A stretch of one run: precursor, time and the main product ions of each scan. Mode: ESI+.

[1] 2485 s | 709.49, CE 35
317.43  3 / 335.44  1 /
542.88  1 / 579.63  2 /
595.53  36 / 596.48  26 /
597.52  100 / 598.61  27 /
611.60  4 / 690.38  1

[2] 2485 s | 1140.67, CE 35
914.61  2 / 1010.56  6 /
1011.57  3 / 1053.67  4 /
1054.67  2 / 1081.70  100 /
1082.74  66 / 1083.69  22 /
1084.74  5 / 1094.79  2 /
1111.78  4 / 1112.75  1 /
1121.67  38 / 1122.63  23 /
1123.74  9 / 1124.58  2

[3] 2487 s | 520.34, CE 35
184.10  100 / 185.05  5 /
502.37  54 / 503.47  12

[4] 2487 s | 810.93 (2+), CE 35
308.25  5 / 407.26  2 /
421.41  3 / 439.17  3 /
456.33  3 / 538.29  2 /
555.41  2 / 666.27  29 /
667.19  5 / 680.09  97 /
681.08  17 / 722.70  25 /
723.54  3 / 727.71  11 /
728.66  4 / 736.41  100 /
737.12  82 / 738.04  10 /
780.72  2 / 788.19  22 /
789.15  5 / 792.78  3 /
793.64  12 / 794.43  3 /
994.55  8 / 995.57  3 /
1065.61  17 / 1066.78  4 /
1136.58  4 / 1164.69  27 /
1165.64  15 / 1166.60  5 /
1221.60  11 / 1222.62  9 /
1223.73  3 / 1224.68  3

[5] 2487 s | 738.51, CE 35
304.55  2 / 306.45  2 /
595.52  11 / 597.44  100 /
598.58  32 / 624.80  2 /
625.46  3 / 626.54  2 /
627.57  1 / 719.35  1

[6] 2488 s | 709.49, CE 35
317.26  4 / 318.28  2 /
335.39  2 / 473.58  1 /
569.41  1 / 579.44  2 /
595.48  40 / 596.69  46 /
597.56  100 / 598.56  16 /
611.46  5 / 691.37  1

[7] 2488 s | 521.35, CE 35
184.12  100 / 185.16  5 /
502.37  53 / 503.40  10

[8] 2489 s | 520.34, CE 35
184.08  100 / 185.14  5 /
502.35  50 / 503.47  11

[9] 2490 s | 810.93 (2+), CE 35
308.33  3 / 421.30  3 /
456.08  2 / 555.32  2 /
609.56  2 / 657.19  2 /
666.14  15 / 667.17  5 /
672.07  3 / 680.08  59 /
681.04  15 / 682.47  2 /
688.69  2 / 722.75  17 /
723.54  4 / 727.81  6 /
728.56  6 / 736.62  100 /
737.49  18 / 738.10  4 /
779.91  2 / 788.31  25 /
789.36  2 / 793.19  8 /
794.12  5 / 966.79  2 /
994.59  7 / 995.63  3 /
1065.56  10 / 1066.60  4 /
1164.58  16 / 1165.67  8 /
1166.62  4 / 1221.56  7 /
1222.41  9 / 1358.58  2

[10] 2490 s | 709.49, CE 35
317.45  3 / 485.66  1 /
487.54  2 / 521.32  1 /
579.63  2 / 595.55  33 /
596.55  42 / 597.53  100 /
598.48  24 / 611.55  4

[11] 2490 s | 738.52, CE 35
304.50  2 / 306.43  2 /
595.43  14 / 596.51  6 /
597.53  100 / 598.50  33 /
624.55  2 / 625.43  4 /
626.51  2

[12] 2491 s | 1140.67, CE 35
810.94  3 / 897.84  1 /
914.75  1 / 1010.65  4 /
1011.61  2 / 1053.74  3 /
1054.71  1 / 1055.86  1 /
1081.64  100 / 1082.65  49 /
1083.63  22 / 1084.73  6 /
1111.79  3 / 1121.68  35 /
1122.74  18 / 1123.66  7 /
1124.69  3

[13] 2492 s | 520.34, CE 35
184.07  100 / 185.01  5 /
502.42  54 / 503.39  13

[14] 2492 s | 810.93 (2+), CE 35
308.26  3 / 421.34  2 /
456.31  2 / 538.43  3 /
665.82  15 / 666.69  17 /
671.38  3 / 680.10  84 /
680.95  17 / 681.58  8 /
713.85  3 / 722.59  26 /
723.40  5 / 727.61  10 /
728.35  4 / 736.39  89 /
737.10  100 / 738.02  6 /
780.44  3 / 788.13  27 /
788.92  6 / 793.17  11 /
794.17  7 / 966.39  2 /
994.55  4 / 995.65  6 /
1065.57  14 / 1066.56  6 /
1136.77  2 / 1164.60  30 /
1165.60  22 / 1166.64  6 /
1221.64  13 / 1222.67  7 /
1223.58  3 / 1358.82  2

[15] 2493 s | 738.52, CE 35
304.39  2 / 306.42  1 /
318.35  1 / 541.46  1 /
595.47  16 / 596.51  8 /
597.48  100 / 598.57  37 /
625.56  4 / 626.36  2 /
627.37  4 / 720.42  1

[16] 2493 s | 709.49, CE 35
317.39  4 / 318.44  1 /
337.37  1 / 521.52  1 /
525.65  1 / 577.64  2 /
578.87  1 / 579.71  1 /
595.47  34 / 596.50  29 /
597.53  100 / 598.54  23 /
609.47  1 / 611.49  6 /
612.40  1 / 613.52  1 /
689.57  1 / 690.57  1 /
692.64  1

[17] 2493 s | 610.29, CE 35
174.17  2 / 192.07  2 /
195.14  16 / 196.18  1 /
224.23  2 / 227.09  1 /
236.21  9 / 237.22  1 /
275.24  2 / 332.97  2 /
336.37  2 / 348.20  2 /
353.32  1 / 365.16  12 /
366.32  4 / 368.21  12 /
369.11  2 / 380.45  2 /
395.36  3 / 397.24  93 /
398.31  23 / 399.31  3 /
404.29  3 / 434.24  3 /
435.36  1 / 436.31  12 /
437.29  2 / 448.32  100 /
449.28  28 / 450.28  6 /
576.70  2 / 577.34  23 /
578.41  7 / 591.47  3 /
592.39  3 / 593.43  2

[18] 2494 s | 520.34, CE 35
184.21  100 / 185.22  5 /
500.91  2 / 502.40  53 /
503.42  15

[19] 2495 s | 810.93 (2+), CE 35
308.23  3 / 439.22  2 /
456.28  2 / 538.34  2 /
555.40  1 / 609.29  2 /
666.07  16 / 667.05  4 /
671.60  2 / 680.12  53 /
681.17  9 / 722.34  6 /
723.17  7 / 727.71  5 /
728.42  2 / 729.08  2 /
736.64  100 / 737.71  17 /
779.98  2 / 787.93  12 /
788.61  8 / 792.78  4 /
793.65  9 / 794.45  2 /
994.54  4 / 995.56  2 /
1065.55  7 / 1066.56  5 /
1164.62  18 / 1165.62  12 /
1166.62  3 / 1221.63  9 /
1222.61  6 / 1223.73  2 /
1358.78  2 / 1359.74  1

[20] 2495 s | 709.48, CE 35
315.49  1 / 317.25  4 /
318.16  1 / 337.32  2 /
524.72  1 / 595.52  40 /
596.58  35 / 597.53  100 /
598.64  27 / 609.50  2 /
611.46  3 / 613.70  2 /
690.54  3 / 691.39  2

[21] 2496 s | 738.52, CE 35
304.46  4 / 306.34  3 /
335.16  2 / 595.41  17 /
596.47  9 / 597.53  100 /
598.58  33 / 625.48  3 /
626.50  3 / 641.58  1 /
643.58  1 / 679.86  1 /
719.36  2

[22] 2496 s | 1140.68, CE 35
879.54  2 / 914.55  4 /
1010.55  6 / 1011.42  1 /
1012.64  1 / 1053.66  2 /
1054.78  4 / 1055.67  1 /
1081.66  100 / 1082.66  55 /
1083.65  22 / 1084.66  6 /
1111.50  3 / 1112.80  2 /
1121.69  38 / 1122.72  22 /
1123.69  9 / 1124.78  3

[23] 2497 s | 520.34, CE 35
184.07  100 / 185.10  4 /
501.79  5 / 502.42  49 /
503.41  15

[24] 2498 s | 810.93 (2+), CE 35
308.29  4 / 421.28  3 /
439.31  3 / 456.13  3 /
555.32  3 / 609.43  2 /
657.65  2 / 665.80  15 /
666.59  17 / 667.49  3 /
671.63  3 / 680.07  79 /
681.06  16 / 722.75  23 /
723.72  4 / 727.51  6 /
728.14  7 / 736.44  100 /
737.10  78 / 737.98  5 /
788.07  22 / 789.09  7 /
792.79  5 / 793.63  10 /
795.47  3 / 994.45  10 /
995.59  3 / 1065.57  11 /
1066.57  8 / 1067.63  3 /
1164.55  30 / 1165.64  15 /
1166.75  5 / 1221.69  10 /
1222.68  8 / 1223.75  4

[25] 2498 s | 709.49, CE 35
317.35  2 / 337.27  1 /
473.33  1 / 523.51  1 /
541.33  1 / 579.43  2 /
595.55  35 / 596.56  31 /
597.56  100 / 598.58  22 /
611.64  3 / 613.43  3 /
690.72  1

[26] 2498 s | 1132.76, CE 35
536.56  1 / 665.44  3 /
811.40  1 / 892.29  1 /
1043.61  5 / 1083.60  2 /
1101.47  100 / 1102.57  4

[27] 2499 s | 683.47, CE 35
317.41  8 / 333.41  1 /
359.35  1 / 545.44  4 /
571.42  11 / 572.54  33 /
573.51  100 / 574.62  3 /
667.57  2

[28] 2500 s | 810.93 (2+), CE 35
308.16  2 / 439.15  1 /
456.42  3 / 478.28  1 /
555.45  3 / 626.41  1 /
658.56  1 / 666.05  20 /
667.10  4 / 679.83  35 /
680.55  29 / 681.58  4 /
722.63  18 / 723.71  5 /
727.89  6 / 728.78  2 /
736.65  100 / 737.64  20 /
780.38  2 / 787.89  7 /
788.61  14 / 792.75  1 /
793.52  10 / 994.47  3 /
995.53  3 / 1065.54  8 /
1066.61  5 / 1067.70  2 /
1164.56  15 / 1165.60  10 /
1166.66  4 / 1181.50  1 /
1221.61  8 / 1222.59  9 /
1223.56  3 / 1224.31  1

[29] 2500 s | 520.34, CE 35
184.11  100 / 185.30  6 /
502.37  52 / 503.36  14

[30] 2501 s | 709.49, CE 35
317.31  3 / 487.60  1 /
539.20  1 / 541.52  2 /
578.01  1 / 595.55  37 /
596.55  31 / 597.55  100 /
598.68  24 / 611.57  2 /
690.24  1 / 691.36  2

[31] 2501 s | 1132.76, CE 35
665.43  1 / 1043.70  4 /
1083.73  2 / 1087.69  1 /
1101.48  100 / 1102.59  3

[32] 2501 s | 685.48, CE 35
243.47  2 / 313.51  1 /
315.33  1 / 317.43  15 /
318.34  2 / 545.52  3 /
571.61  10 / 572.59  41 /
573.52  100 / 574.54  3 /
626.65  1 / 633.42  1 /
635.57  2 / 665.69  5 /
668.50  2

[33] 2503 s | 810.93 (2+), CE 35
308.31  3 / 421.32  2 /
439.18  2 / 456.28  2 /
538.28  2 / 626.44  2 /
657.90  3 / 666.07  17 /
667.17  4 / 671.55  2 /
680.12  68 / 681.07  15 /
722.80  23 / 727.36  2 /
728.10  5 / 729.10  2 /
735.97  3 / 736.68  100 /
737.62  23 / 779.09  2 /
788.16  16 / 789.04  3 /
792.68  3 / 793.60  8 /
794.45  2 / 994.49  4 /
995.56  3 / 1065.49  9 /
1066.60  5 / 1164.60  21 /
1165.64  16 / 1166.78  3 /
1221.61  10 / 1222.63  6 /
1223.72  2 / 1358.75  2

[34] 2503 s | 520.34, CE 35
184.14  100 / 185.21  6 /
500.61  1 / 502.38  64 /
503.42  14

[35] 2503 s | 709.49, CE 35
317.24  4 / 337.53  2 /
425.57  1 / 561.48  1 /
569.44  1 / 577.29  1 /
579.65  1 / 595.49  35 /
596.58  30 / 597.55  100 /
598.62  22 / 609.72  1 /
611.51  8 / 689.61  1 /
691.66  2 / 692.57  1

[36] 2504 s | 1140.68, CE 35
811.16  1 / 879.56  1 /
914.65  1 / 915.59  1 /
1010.62  3 / 1011.52  3 /
1053.64  4 / 1054.70  3 /
1081.65  100 / 1082.66  58 /
1083.66  22 / 1084.64  4 /
1111.58  2 / 1112.69  2 /
1121.68  37 / 1122.72  20 /
1123.73  10 / 1124.76  4

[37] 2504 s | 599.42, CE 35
181.05  5 / 185.17  4 /
203.24  10 / 206.26  4 /
207.40  4 / 208.46  5 /
209.32  6 / 211.32  4 /
213.28  5 / 221.24  100 /
222.17  9 / 223.33  4 /
229.02  4 / 247.28  15 /
259.25  8 / 261.30  9 /
263.31  6 / 287.41  4 /
289.39  4 / 299.14  10 /
317.44  4 / 327.36  4 /
365.35  5 / 387.71  5 /
391.22  33 / 392.34  8 /
419.43  15 / 427.37  29 /
441.48  7 / 507.37  30 /
508.50  10 / 525.44  5 /
543.48  6 / 563.46  6 /
581.48  22 / 582.51  5

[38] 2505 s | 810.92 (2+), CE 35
308.15  2 / 421.31  2 /
538.40  3 / 609.36  2 /
657.32  2 / 666.10  20 /
667.14  3 / 680.09  67 /
681.10  16 / 722.68  21 /
723.49  3 / 724.25  2 /
727.68  5 / 728.58  3 /
735.38  3 / 736.64  100 /
737.59  23 / 780.30  2 /
788.25  22 / 789.05  3 /
792.86  3 / 793.64  8 /
794.54  2 / 994.45  5 /
995.57  3 / 1065.51  10 /
1066.60  4 / 1067.57  2 /
1136.58  3 / 1164.64  22 /
1165.58  10 / 1166.58  4 /
1221.70  11 / 1222.62  7 /
1223.62  3 / 1358.61  2

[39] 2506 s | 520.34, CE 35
184.16  100 / 185.07  4 /
502.46  57 / 503.46  13

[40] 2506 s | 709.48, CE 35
317.33  2 / 393.47  2 /
469.60  1 / 522.56  1 /
559.64  2 / 577.77  1 /
595.50  46 / 596.50  32 /
597.48  100 / 598.60  27 /
611.49  6 / 612.29  1 /
613.63  2 / 690.75  2 /
691.37  2

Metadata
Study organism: Glycine max
MS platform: LTQ-FT (Thermo Fisher Scientific)
This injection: tissue: green seed; cultivar: Koitozairai; organism: Glycine max
Study: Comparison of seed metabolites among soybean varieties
